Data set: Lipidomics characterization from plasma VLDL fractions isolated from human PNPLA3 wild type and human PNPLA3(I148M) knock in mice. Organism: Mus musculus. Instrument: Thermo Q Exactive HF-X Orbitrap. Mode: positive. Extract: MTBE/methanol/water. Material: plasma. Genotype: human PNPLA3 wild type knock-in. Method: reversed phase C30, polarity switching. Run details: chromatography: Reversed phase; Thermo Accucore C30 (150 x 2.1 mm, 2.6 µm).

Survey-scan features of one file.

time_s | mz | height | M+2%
1249 | 227.187 | 3.2e5 | -
1249 | 259.140 | 2.9e5 | -
1249 | 637.624 | 2.8e5 | -
1249 | 249.171 | 2.6e5 | -
1249 | 228.146 | 2.5e5 | -
1249 | 265.202 | 2.2e5 | -
1250 | 224.915 | 4.8e5 | -
1250 | 353.154 | 4.4e5 | -
1250 | 255.181 | 4.4e5 | -
1250 | 746.660 | 4.2e5 | -
1250 | 872.303 | 4.0e5 | -
1250 | 241.096 | 3.6e5 | -
1250 | 325.162 | 3.4e5 | -
1250 | 279.106 | 3.2e5 | -
1250 | 645.666 | 3.1e5 | -
1250 | 255.075 | 2.9e5 | -
1250 | 420.332 | 2.9e5 | -
1250 | 295.249 | 2.3e5 | -
1250 | 295.213 | 2.2e5 | -
1251 | 319.172 | 4.5e5 | -
1251 | 293.270 | 3.6e5 | -
1251 | 661.661 | 3.0e5 | -
1251 | 226.130 | 2.6e5 | -
1252 | 388.254 | 3.0e5 | -
1253 | 237.096 | 4.2e5 | -
1253 | 237.134 | 2.7e5 | -
1253 | 669.629 | 2.2e5 | -
1254 | 276.107 | 3.8e5 | -
1254 | 512.301 | 3.7e5 | -
1254 | 406.329 | 3.5e5 | -
1254 | 785.688 | 2.9e5 | -
1254 | 231.120 | 2.3e5 | -
1254 | 726.611 | 2.2e5 | -
1254 | 207.160 | 3.4e5 | -
1254 | 937.805 | 2.9e5 | -
1254 | 307.249 | 2.5e5 | -
1254 | 231.135 | 2.4e5 | -
1254 | 237.196 | 2.3e5 | -
1254 | 267.157 | 1.8e5 | -
1254 | 283.213 | 1.7e5 | -
1255 | 230.949 | 4.0e5 | -
1255 | 344.228 | 3.5e5 | -
1255 | 739.574 | 3.4e5 | -
1255 | 271.227 | 3.1e5 | -
1255 | 276.119 | 2.9e5 | -
1255 | 600.468 | 2.4e5 | -
1255 | 301.162 | 2.2e5 | -
1255 | 766.719 | 1.9e5 | -
1255 | 964.826 | 1.9e5 | -
1256 | 230.699 | 5.3e5 | -
1256 | 230.942 | 4.9e5 | -
1256 | 577.517 | 4.6e5 | -
1256 | 990.828 | 3.3e5 | -
1256 | 409.312 | 2.9e5 | -
1256 | 289.162 | 2.8e5 | -
1256 | 791.689 | 2.7e5 | -
1256 | 563.534 | 2.3e5 | -
1257 | 705.585 | 3.3e5 | -
1257 | 765.721 | 2.1e5 | -
1257 | 244.140 | 2.1e5 | -
1257 | 381.150 | 1.8e5 | -
1257 | 283.187 | 1.8e5 | -
1257 | 278.160 | 1.5e5 | -
1258 | 978.818 | 3.3e5 | -
1258 | 917.793 | 3.0e5 | -
1258 | 205.075 | 2.3e5 | -
1258 | 287.146 | 2.0e5 | -
1259 | 243.110 | 4.0e5 | -
1259 | 958.827 | 3.4e5 | -
1259 | 782.724 | 2.1e5 | -
1260 | 341.266 | 3.1e5 | -
1260 | 323.145 | 1.7e5 | -
1260 | 204.159 | 1.6e5 | -
1261 | 760.667 | 4.9e5 | -
1261 | 213.110 | 3.4e5 | -
1261 | 272.155 | 2.9e5 | -
1261 | 365.136 | 2.8e5 | -
1261 | 979.772 | 2.5e5 | -
1261 | 327.177 | 1.6e5 | -
1261 | 337.234 | 1.6e5 | -
1261 | 337.160 | 1.5e5 | -
1262 | 251.111 | 4.8e5 | -
1262 | 337.104 | 4.6e5 | -
1262 | 905.794 | 3.3e5 | -
1262 | 709.614 | 3.2e5 | -
1262 | 207.085 | 3.1e5 | -
1262 | 685.436 | 3.0e5 | -
1262 | 770.691 | 2.3e5 | -
1262 | 332.149 | 2.1e5 | -
1262 | 483.272 | 2.0e5 | -
1262 | 743.678 | 1.9e5 | -
1262 | 591.565 | 1.8e5 | -
1262 | 561.572 | 1.6e5 | -
1262 | 421.352 | 1.5e5 | -
1262 | 839.711 | 5.0e5 | -
1262 | 413.266 | 4.3e5 | -
1262 | 374.303 | 4.2e5 | -
1262 | 376.319 | 4.2e5 | -
1262 | 688.640 | 3.9e5 | -
1262 | 443.183 | 3.3e5 | -
